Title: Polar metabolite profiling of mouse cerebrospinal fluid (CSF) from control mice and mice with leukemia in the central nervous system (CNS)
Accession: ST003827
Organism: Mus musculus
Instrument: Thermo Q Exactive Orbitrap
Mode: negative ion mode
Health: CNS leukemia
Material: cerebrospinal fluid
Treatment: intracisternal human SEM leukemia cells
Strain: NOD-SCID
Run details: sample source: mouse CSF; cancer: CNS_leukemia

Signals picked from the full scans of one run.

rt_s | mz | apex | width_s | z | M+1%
484 | 463.090 | 1.1e6 | 9 | - | -
484 | 335.077 | 1.1e6 | 10 | - | -
484 | 251.997 | 1.0e6 | 13 | - | -
484 | 421.080 | 9.4e5 | 17 | - | -
484 | 287.022 | 8.9e5 | 6 | - | -
484 | 261.043 | 8.8e5 | 31 | - | -
484 | 311.008 | 8.3e5 | 14 | - | -
484 | 365.054 | 8.1e5 | 16 | - | -
484 | 291.000 | 7.5e5 | 11 | - | -
484 | 350.079 | 7.3e5 | 8 | - | -
484 | 366.086 | 6.7e5 | 8 | - | -
484 | 354.068 | 6.3e5 | 22 | - | -
484 | 393.068 | 6.1e5 | 11 | - | -
484 | 223.065 | 6.1e5 | 9 | - | -
484 | 339.036 | 5.9e5 | 12 | - | -
484 | 318.064 | 5.7e5 | 12 | - | -
484 | 392.065 | 5.4e5 | 8 | - | -
484 | 333.083 | 5.4e5 | 5 | - | -
484 | 393.049 | 5.2e5 | 14 | - | -
484 | 306.083 | 5.0e5 | 10 | - | -
484 | 375.038 | 4.7e5 | 12 | - | -
484 | 173.026 | 4.7e5 | 6 | - | -
484 | 309.064 | 4.0e5 | 8 | - | -
484 | 290.069 | 4.0e5 | 11 | - | -
484 | 277.944 | 3.9e5 | 8 | - | -
485 | 361.058 | 2.3e6 | 14 | - | -
485 | 405.049 | 5.3e5 | 14 | - | -
485 | 466.102 | 4.4e5 | 13 | - | -
485 | 521.096 | 4.3e5 | 14 | - | -
485 | 496.083 | 4.0e5 | 10 | - | -
486 | 378.049 | 3.0e6 | 10 | 1 | 12
486 | 262.057 | 1.6e6 | 27 | - | -
486 | 433.080 | 1.4e6 | 11 | - | -
486 | 110.025 | 1.2e6 | 70 | - | -
486 | 479.085 | 5.9e5 | 11 | - | -
486 | 74.025 | 5.3e5 | 21 | - | -
486 | 161.046 | 5.0e5 | 10 | - | -
486 | 451.091 | 4.0e5 | 13 | - | -
487 | 387.038 | 4.3e6 | 9 | 1 | 15
487 | 364.070 | 2.8e6 | 8 | 1 | 26
487 | 362.042 | 1.8e6 | 13 | - | -
487 | 351.038 | 1.5e6 | 17 | - | -
487 | 464.073 | 1.4e6 | 11 | - | -
487 | 363.057 | 1.2e6 | 14 | 1 | 30
487 | 435.060 | 7.3e5 | 12 | - | -
487 | 475.054 | 5.5e5 | 14 | - | -
487 | 381.049 | 4.8e5 | 12 | - | -
487 | 255.062 | 4.5e5 | 10 | - | -
487 | 277.022 | 4.4e5 | 8 | - | -
487 | 333.028 | 3.0e6 | 12 | - | -
487 | 495.080 | 2.5e6 | 11 | - | -
487 | 332.044 | 2.5e6 | 16 | - | -
487 | 386.042 | 1.5e6 | 10 | - | -
487 | 153.067 | 1.4e6 | 35 | - | -
487 | 327.048 | 1.3e6 | 11 | 1 | 20
487 | 363.075 | 1.3e6 | 20 | - | -
487 | 380.065 | 6.9e5 | 13 | 1 | 35
487 | 151.996 | 6.9e5 | 8 | - | -
487 | 160.062 | 5.0e5 | 8 | - | -
487 | 321.028 | 4.6e5 | 14 | - | -
487 | 332.063 | 4.5e5 | 10 | - | -
487 | 217.016 | 4.5e5 | 6 | - | -
487 | 173.046 | 4.3e5 | 8 | - | -
487 | 252.051 | 4.0e5 | 22 | - | -
489 | 155.018 | 1.8e6 | 41 | - | -
489 | 356.084 | 8.4e5 | 8 | - | -
489 | 345.027 | 7.7e5 | 10 | - | -
489 | 197.009 | 7.3e5 | 14 | - | -
489 | 494.084 | 6.0e5 | 11 | - | -
489 | 95.980 | 5.3e5 | 29 | - | -
489 | 348.038 | 4.5e5 | 11 | - | -
490 | 457.084 | 9.4e5 | 17 | - | -
490 | 234.062 | 4.0e6 | 27 | - | -
490 | 170.994 | 1.3e6 | 17 | - | -
490 | 105.008 | 8.9e5 | 6 | - | -
490 | 447.993 | 7.4e5 | 14 | - | -
490 | 231.032 | 6.6e5 | 13 | - | -
492 | 353.054 | 3.4e6 | 16 | 1 | 10
492 | 290.057 | 1.7e6 | 13 | - | -
492 | 247.063 | 1.2e6 | 12 | - | -
492 | 83.762 | 9.5e5 | 14 | - | -
492 | 187.042 | 7.1e5 | 13 | - | -
492 | 266.999 | 6.4e5 | 13 | - | -
492 | 543.048 | 5.8e5 | 5 | - | -
492 | 413.020 | 5.1e5 | 5 | - | -
492 | 370.064 | 4.0e5 | 22 | - | -
493 | 350.976 | 4.6e6 | 3 | - | -
493 | 364.992 | 4.5e6 | 3 | - | -
493 | 276.988 | 2.4e6 | 4 | - | -
493 | 260.993 | 1.6e6 | 5 | - | -
493 | 426.938 | 1.4e6 | 5 | - | -
493 | 558.999 | 1.2e6 | 5 | - | -
493 | 507.081 | 1.2e6 | 6 | - | -
493 | 586.993 | 7.8e5 | 5 | - | -
493 | 625.952 | 7.2e5 | 5 | - | -
493 | 332.032 | 6.7e5 | 11 | - | -
493 | 689.027 | 6.2e5 | 4 | - | -
493 | 477.070 | 4.9e5 | 17 | - | -
493 | 366.986 | 4.3e5 | 5 | - | -
493 | 163.031 | 2.2e6 | 13 | - | -
493 | 131.035 | 1.7e6 | 30 | - | -
493 | 376.051 | 1.4e6 | 14 | - | -
493 | 98.025 | 8.4e5 | 48 | - | -
493 | 334.064 | 5.4e5 | 5 | - | -
493 | 104.035 | 5.2e5 | 16 | - | -
493 | 335.011 | 4.6e5 | 11 | - | -
493 | 102.028 | 4.5e5 | 6 | - | -
493 | 235.066 | 4.2e5 | 12 | - | -
493 | 276.073 | 4.1e5 | 22 | - | -
493 | 246.042 | 3.9e5 | 6 | - | -
495 | 446.991 | 2.9e6 | 15 | - | -
495 | 372.079 | 1.1e6 | 13 | - | -
495 | 352.057 | 7.8e5 | 13 | - | -
495 | 334.026 | 7.4e5 | 13 | - | -
495 | 163.013 | 6.6e5 | 14 | - | -
495 | 132.030 | 6.3e5 | 43 | - | -
495 | 127.021 | 5.4e5 | 11 | - | -
497 | 394.081 | 2.9e6 | 19 | 1 | 18
497 | 82.030 | 2.4e6 | 38 | - | -
497 | 542.046 | 1.6e6 | 13 | - | -
497 | 81.046 | 1.3e6 | 37 | - | -
497 | 141.019 | 8.5e5 | 14 | - | -
497 | 292.057 | 7.0e5 | 13 | - | -
497 | 89.007 | 5.6e5 | 11 | - | -
497 | 352.094 | 5.2e5 | 13 | - | -
497 | 390.077 | 4.4e5 | 3 | - | -
498 | 353.090 | 1.8e6 | 14 | - | -
498 | 287.052 | 4.9e5 | 24 | - | -
498 | 86.025 | 4.3e6 | 32 | - | -
498 | 123.056 | 2.2e6 | 75 | - | -
498 | 126.020 | 1.9e6 | 46 | - | -
498 | 259.985 | 1.2e6 | 4 | - | -
498 | 157.037 | 8.7e5 | 11 | - | -
498 | 393.082 | 7.9e5 | 15 | - | -
498 | 259.977 | 7.7e5 | 5 | - | -
498 | 73.030 | 6.9e5 | 16 | - | -
498 | 138.986 | 6.2e5 | 10 | - | -
498 | 386.095 | 5.2e5 | 13 | - | -
498 | 181.062 | 5.0e5 | 35 | - | -
498 | 170.046 | 4.1e5 | 6 | - | -
498 | 409.080 | 4.0e5 | 5 | - | -
499 | 261.073 | 7.0e5 | 16 | - | -
500 | 174.013 | 1.0e6 | 30 | - | -
500 | 325.095 | 5.9e5 | 6 | - | -
500 | 174.077 | 4.4e5 | 14 | - | -
500 | 304.068 | 4.1e5 | 24 | - | -
500 | 160.062 | 4.0e5 | 11 | - | -
501 | 271.960 | 7.4e5 | 9 | - | -
501 | 269.962 | 6.3e5 | 10 | - | -
501 | 291.072 | 4.0e6 | 21 | 1 | 15
501 | 197.003 | 7.1e5 | 41 | - | -
501 | 136.994 | 5.3e5 | 8 | - | -
501 | 202.072 | 4.0e5 | 13 | - | -
501 | 393.068 | 3.9e5 | 10 | - | -
503 | 249.062 | 1.2e6 | 17 | - | -
503 | 181.072 | 4.3e6 | 17 | 1 | 10
503 | 372.074 | 1.1e6 | 7 | - | -
503 | 222.765 | 8.6e5 | 10 | - | -
503 | 181.992 | 6.3e5 | 8 | - | -
503 | 142.917 | 6.2e5 | 6 | - | -
503 | 407.084 | 5.9e5 | 24 | - | -
503 | 250.046 | 5.9e5 | 7 | - | -
503 | 166.051 | 5.2e5 | 16 | - | -
503 | 184.025 | 5.0e5 | 6 | - | -
503 | 229.959 | 4.7e5 | 11 | - | -
503 | 205.036 | 4.6e5 | 6 | - | -
503 | 239.020 | 4.1e5 | 13 | - | -
503 | 413.094 | 4.1e5 | 14 | - | -
503 | 211.025 | 3.9e5 | 10 | - | -
505 | 219.051 | 4.0e6 | 10 | - | -
505 | 373.070 | 3.3e6 | 8 | 1 | 21
505 | 345.075 | 3.3e6 | 7 | - | -
505 | 78.919 | 2.8e6 | 14 | - | -
505 | 80.917 | 2.7e6 | 17 | - | -
505 | 157.062 | 1.9e6 | 10 | - | -
505 | 121.041 | 1.5e6 | 43 | - | -
505 | 282.976 | 1.1e6 | 7 | - | -
505 | 292.068 | 1.0e6 | 27 | - | -
505 | 273.062 | 1.0e6 | 17 | - | -
505 | 403.111 | 1.0e6 | 7 | - | -
505 | 280.978 | 8.8e5 | 8 | - | -
505 | 375.086 | 8.7e5 | 5 | - | -
505 | 344.079 | 8.5e5 | 7 | - | -
505 | 217.049 | 8.1e5 | 10 | - | -
505 | 248.046 | 8.1e5 | 11 | - | -
505 | 202.044 | 5.4e5 | 24 | - | -
505 | 255.233 | 4.1e5 | 5 | - | -
505 | 357.047 | 4.1e5 | 13 | - | -
505 | 114.020 | 3.9e5 | 8 | - | -
506 | 259.985 | 4.6e6 | 5 | - | -
506 | 109.041 | 3.5e6 | 13 | - | -
506 | 364.992 | 2.7e6 | 3 | - | -
506 | 276.988 | 1.6e6 | 5 | - | -
506 | 285.025 | 1.0e6 | 9 | - | -
506 | 202.049 | 7.6e5 | 8 | - | -
506 | 154.051 | 6.4e5 | 13 | - | -
506 | 183.041 | 5.6e5 | 6 | - | -
506 | 401.036 | 5.5e5 | 8 | - | -
506 | 411.068 | 4.7e5 | 5 | - | -
506 | 362.084 | 4.5e5 | 6 | - | -
506 | 403.053 | 4.3e5 | 6 | - | -
506 | 295.048 | 4.2e5 | 8 | - | -
506 | 345.085 | 4.0e5 | 9 | - | -
507 | 245.044 | 1.3e6 | 11 | - | -
507 | 387.068 | 5.3e5 | 10 | - | -
508 | 211.002 | 2.5e6 | 13 | - | -
508 | 242.951 | 1.9e6 | 8 | - | -
508 | 244.949 | 1.4e6 | 5 | - | -
508 | 311.069 | 1.1e6 | 12 | 1 | 27
508 | 293.069 | 7.9e5 | 11 | - | -
508 | 139.051 | 7.7e5 | 17 | - | -
508 | 179.056 | 7.6e5 | 19 | - | -
508 | 224.763 | 7.5e5 | 11 | - | -
508 | 220.767 | 5.9e5 | 8 | - | -
508 | 241.036 | 5.0e5 | 6 | - | -
508 | 356.055 | 4.3e5 | 5 | - | -
508 | 374.113 | 4.3e5 | 14 | - | -
508 | 249.025 | 4.0e5 | 11 | - | -
509 | 371.029 | 1.0e6 | 17 | - | -
509 | 335.073 | 4.5e6 | 6 | - | -
509 | 309.053 | 4.3e6 | 19 | 1 | 13
509 | 276.041 | 2.7e6 | 5 | - | -
509 | 364.992 | 2.4e6 | 3 | - | -
509 | 371.010 | 2.4e6 | 4 | - | -
509 | 350.976 | 2.0e6 | 3 | - | -
509 | 214.956 | 1.9e6 | 17 | - | -
509 | 426.938 | 1.7e6 | 5 | - | -
509 | 316.991 | 1.6e6 | 7 | - | -
509 | 407.065 | 1.6e6 | 5 | - | -
509 | 163.015 | 1.6e6 | 27 | - | -
509 | 246.062 | 1.6e6 | 16 | - | -
509 | 260.992 | 1.5e6 | 8 | - | -
509 | 351.003 | 1.5e6 | 12 | - | -
509 | 507.080 | 1.4e6 | 6 | - | -
509 | 212.057 | 1.4e6 | 16 | - | -
509 | 371.019 | 1.1e6 | 6 | - | -
509 | 546.958 | 9.9e5 | 12 | - | -
509 | 273.073 | 8.7e5 | 5 | - | -
509 | 340.078 | 8.5e5 | 7 | - | -
509 | 467.086 | 8.3e5 | 5 | - | -
509 | 479.086 | 7.6e5 | 5 | - | -
509 | 261.073 | 6.9e5 | 5 | - | -
509 | 331.077 | 6.4e5 | 5 | - | -
509 | 292.056 | 5.8e5 | 5 | - | -
509 | 277.944 | 5.1e5 | 5 | - | -
509 | 345.047 | 5.1e5 | 5 | - | -
509 | 417.069 | 4.9e5 | 5 | - | -
509 | 406.069 | 4.7e5 | 6 | - | -
509 | 421.099 | 4.6e5 | 5 | - | -
509 | 288.073 | 4.2e5 | 5 | - | -
509 | 364.042 | 4.1e5 | 6 | - | -
509 | 299.042 | 4.1e5 | 6 | - | -
510 | 331.054 | 1.4e6 | 9 | 1 | 6
511 | 134.988 | 4.3e6 | 6 | - | -
511 | 135.022 | 2.6e6 | 6 | - | -
511 | 135.045 | 1.4e6 | 10 | - | -
511 | 337.088 | 1.4e6 | 8 | - | -
511 | 391.001 | 1.1e6 | 13 | - | -
511 | 375.034 | 6.0e5 | 5 | - | -
511 | 258.062 | 5.0e5 | 5 | - | -
511 | 226.939 | 4.9e5 | 3 | - | -
511 | 390.105 | 4.5e5 | 6 | - | -
511 | 457.070 | 4.2e5 | 6 | - | -
512 | 339.074 | 3.9e6 | 14 | - | -
512 | 338.078 | 1.0e6 | 12 | - | -
512 | 135.070 | 3.9e6 | 6 | - | -
512 | 163.034 | 3.4e6 | 10 | - | -
512 | 162.969 | 2.5e6 | 11 | - | -
512 | 216.954 | 2.3e6 | 11 | - | -
512 | 103.007 | 2.1e6 | 11 | - | -
512 | 215.068 | 1.6e6 | 11 | - | -
512 | 506.981 | 1.5e6 | 16 | - | -
512 | 343.034 | 1.5e6 | 10 | - | -
512 | 489.057 | 1.4e6 | 7 | 1 | 11
512 | 351.055 | 1.3e6 | 8 | - | -
512 | 455.117 | 1.2e6 | 5 | - | -
512 | 367.100 | 9.7e5 | 10 | - | -
512 | 343.024 | 8.4e5 | 5 | - | -
512 | 398.095 | 6.6e5 | 5 | - | -
512 | 351.015 | 6.3e5 | 5 | - | -
512 | 365.014 | 5.8e5 | 5 | - | -
512 | 413.094 | 5.8e5 | 5 | - | -
512 | 357.096 | 5.0e5 | 5 | - | -
514 | 431.051 | 4.0e6 | 6 | 1 | 9
514 | 353.019 | 2.1e6 | 8 | 1 | 5
514 | 418.996 | 1.6e6 | 17 | - | -
514 | 301.078 | 1.5e6 | 5 | - | -
514 | 394.009 | 1.4e6 | 22 | 1 | 9
514 | 361.078 | 1.4e6 | 10 | - | -
514 | 202.072 | 1.0e6 | 10 | - | -
514 | 339.064 | 9.4e5 | 19 | - | -
514 | 322.078 | 9.3e5 | 5 | - | -
514 | 292.087 | 8.9e5 | 10 | - | -
514 | 250.057 | 8.7e5 | 8 | - | -
514 | 135.246 | 8.7e5 | 8 | - | -
514 | 517.051 | 8.7e5 | 10 | - | -
514 | 367.090 | 6.6e5 | 5 | - | -
514 | 461.062 | 6.5e5 | 6 | - | -
514 | 287.041 | 6.2e5 | 5 | - | -
514 | 343.090 | 5.7e5 | 5 | - | -
514 | 596.067 | 5.5e5 | 5 | - | -
515 | 355.052 | 2.2e6 | 22 | - | -
515 | 325.024 | 1.9e6 | 7 | - | -
516 | 135.019 | 2.0e6 | 8 | - | -
516 | 279.069 | 1.8e6 | 13 | - | -
516 | 157.009 | 1.5e6 | 11 | - | -
516 | 135.016 | 1.5e6 | 10 | - | -
516 | 325.059 | 1.3e6 | 14 | - | -
516 | 238.049 | 8.2e5 | 6 | - | -
516 | 229.036 | 7.0e5 | 5 | - | -
516 | 503.071 | 6.5e5 | 11 | - | -
516 | 345.068 | 5.8e5 | 5 | - | -
516 | 247.064 | 5.7e5 | 5 | - | -
516 | 326.073 | 5.5e5 | 10 | - | -
516 | 295.068 | 4.5e5 | 5 | - | -
517 | 263.058 | 4.1e6 | 24 | - | -
517 | 371.010 | 1.1e6 | 5 | - | -
517 | 335.072 | 1.1e6 | 5 | - | -
517 | 302.052 | 7.5e5 | 20 | - | -
517 | 155.012 | 4.5e6 | 13 | - | -
517 | 197.808 | 2.7e6 | 5 | - | -
517 | 185.009 | 2.7e6 | 16 | - | -
517 | 163.080 | 2.4e6 | 17 | - | -
517 | 135.048 | 1.4e6 | 11 | - | -
517 | 189.041 | 1.3e6 | 6 | - | -
517 | 276.988 | 1.2e6 | 3 | - | -
517 | 249.042 | 1.1e6 | 10 | - | -
517 | 262.063 | 1.1e6 | 5 | - | -
517 | 347.063 | 1.1e6 | 8 | - | -
517 | 205.035 | 1.0e6 | 6 | - | -
517 | 343.052 | 1.0e6 | 10 | - | -
517 | 271.046 | 9.7e5 | 5 | - | -
517 | 338.052 | 6.2e5 | 5 | - | -
517 | 253.047 | 5.9e5 | 6 | - | -
517 | 247.027 | 5.5e5 | 5 | - | -
517 | 371.020 | 5.3e5 | 5 | - | -
517 | 278.932 | 5.1e5 | 6 | - | -
517 | 586.992 | 4.6e5 | 3 | - | -
517 | 275.054 | 4.4e5 | 3 | - | -
517 | 297.047 | 4.4e5 | 6 | - | -
519 | 321.046 | 5.2e6 | 19 | - | -
519 | 316.068 | 3.8e6 | 10 | 1 | 17
519 | 277.057 | 3.6e6 | 13 | - | -
519 | 307.067 | 2.3e6 | 27 | - | -
519 | 262.056 | 2.1e6 | 8 | - | -
519 | 192.052 | 1.6e6 | 8 | - | -
519 | 219.051 | 1.5e6 | 8 | - | -
519 | 495.080 | 1.4e6 | 8 | - | -
519 | 351.094 | 1.4e6 | 12 | - | -
519 | 113.024 | 1.4e6 | 8 | - | -
519 | 317.052 | 1.2e6 | 5 | - | -
519 | 315.036 | 1.1e6 | 7 | - | -
519 | 249.062 | 1.0e6 | 10 | - | -
519 | 531.066 | 9.6e5 | 6 | - | -
519 | 315.094 | 9.5e5 | 6 | - | -
519 | 232.046 | 8.7e5 | 6 | - | -
519 | 354.068 | 8.7e5 | 10 | - | -
519 | 286.057 | 7.2e5 | 8 | - | -
519 | 346.079 | 7.2e5 | 6 | - | -
519 | 363.094 | 6.9e5 | 5 | - | -
519 | 460.019 | 6.8e5 | 3 | - | -
519 | 229.959 | 6.6e5 | 5 | - | -
519 | 253.057 | 6.5e5 | 8 | - | -
519 | 255.028 | 6.4e5 | 8 | - | -
519 | 466.088 | 5.9e5 | 5 | - | -
519 | 290.057 | 5.7e5 | 8 | - | -
519 | 276.073 | 5.4e5 | 5 | - | -
519 | 435.092 | 5.2e5 | 5 | - | -
519 | 493.065 | 5.1e5 | 5 | - | -
519 | 304.049 | 5.1e5 | 3 | - | -
519 | 463.109 | 4.7e5 | 5 | - | -
520 | 331.067 | 1.4e6 | 11 | - | -
520 | 277.038 | 1.4e6 | 7 | - | -
520 | 189.052 | 1.1e6 | 11 | - | -
520 | 387.058 | 8.9e5 | 11 | - | -
520 | 514.050 | 8.7e5 | 6 | - | -
520 | 241.036 | 8.1e5 | 11 | - | -
520 | 91.700 | 7.7e5 | 16 | - | -
520 | 229.036 | 7.1e5 | 5 | - | -
520 | 230.067 | 6.8e5 | 8 | - | -
520 | 332.044 | 6.6e5 | 8 | - | -
520 | 425.075 | 6.3e5 | 11 | - | -
520 | 411.080 | 6.1e5 | 3 | - | -
520 | 348.056 | 6.1e5 | 10 | - | -
520 | 377.054 | 6.0e5 | 5 | - | -
520 | 397.080 | 6.0e5 | 5 | - | -
520 | 248.078 | 5.5e5 | 5 | - | -
520 | 258.062 | 4.9e5 | 5 | - | -
520 | 290.088 | 4.8e5 | 5 | - | -
520 | 378.049 | 4.8e5 | 5 | - | -
520 | 357.095 | 4.7e5 | 5 | - | -
522 | 351.074 | 4.2e6 | 9 | - | -
522 | 311.062 | 4.2e6 | 6 | 1 | 3
522 | 160.025 | 3.7e6 | 19 | - | -
522 | 323.079 | 3.6e6 | 7 | 1 | 13
522 | 229.977 | 3.5e6 | 22 | - | -
522 | 409.080 | 2.5e6 | 8 | - | -
522 | 362.054 | 2.4e6 | 10 | - | -
522 | 179.056 | 1.9e6 | 10 | - | -
522 | 334.058 | 1.5e6 | 7 | - | -
